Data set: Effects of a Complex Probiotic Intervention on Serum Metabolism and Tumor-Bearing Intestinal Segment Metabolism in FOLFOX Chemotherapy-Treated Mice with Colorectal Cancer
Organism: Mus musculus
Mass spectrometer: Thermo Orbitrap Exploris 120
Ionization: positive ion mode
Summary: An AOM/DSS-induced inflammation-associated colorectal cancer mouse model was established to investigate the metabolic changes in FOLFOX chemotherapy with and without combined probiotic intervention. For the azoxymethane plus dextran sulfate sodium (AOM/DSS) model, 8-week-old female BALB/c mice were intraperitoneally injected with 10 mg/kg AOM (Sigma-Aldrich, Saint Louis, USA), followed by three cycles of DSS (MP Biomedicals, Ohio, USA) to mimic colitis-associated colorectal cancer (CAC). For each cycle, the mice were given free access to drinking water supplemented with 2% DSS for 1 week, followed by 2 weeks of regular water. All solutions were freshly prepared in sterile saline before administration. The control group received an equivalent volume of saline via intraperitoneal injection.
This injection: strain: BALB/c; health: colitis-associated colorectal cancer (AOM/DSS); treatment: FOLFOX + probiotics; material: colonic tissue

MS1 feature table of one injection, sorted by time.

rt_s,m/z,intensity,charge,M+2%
212,157.061,6.4e4,-,-
212,344.017,6.4e4,-,-
212,181.133,6.4e4,-,-
213,231.108,3.1e5,-,-
213,204.098,8.9e4,-,-
213,151.123,8.7e4,-,-
214,359.203,2.3e5,-,-
214,236.149,1.8e5,-,-
214,80.049,1.2e5,-,-
214,156.113,1.2e5,-,-
214,192.944,1.1e5,-,-
214,113.082,9.2e4,-,-
214,262.014,8.9e4,-,-
214,89.071,8.7e4,-,-
214,112.112,8.3e4,-,-
214,158.156,7.6e4,-,-
214,81.045,7.3e4,-,-
215,203.113,4.2e5,-,-
215,111.111,4.1e5,-,-
215,164.930,3.6e5,-,-
215,170.129,1.9e5,-,-
215,287.146,1.8e5,-,-
215,109.102,1.4e5,-,-
215,240.131,8.4e4,-,-
215,141.113,6.7e4,-,-
215,244.075,4.7e5,-,-
215,261.101,3.5e5,-,-
215,189.123,3.4e5,-,-
215,187.071,3.4e5,-,-
215,247.128,3.1e5,-,-
215,261.119,2.2e5,-,-
215,136.062,2.1e5,-,-
215,216.134,1.7e5,-,-
215,145.097,1.7e5,-,-
215,114.077,1.6e5,-,-
215,157.072,1.2e5,-,-
215,283.101,1.0e5,-,-
215,269.085,1.0e5,-,-
215,147.067,9.1e4,-,-
216,288.228,3.0e5,-,-
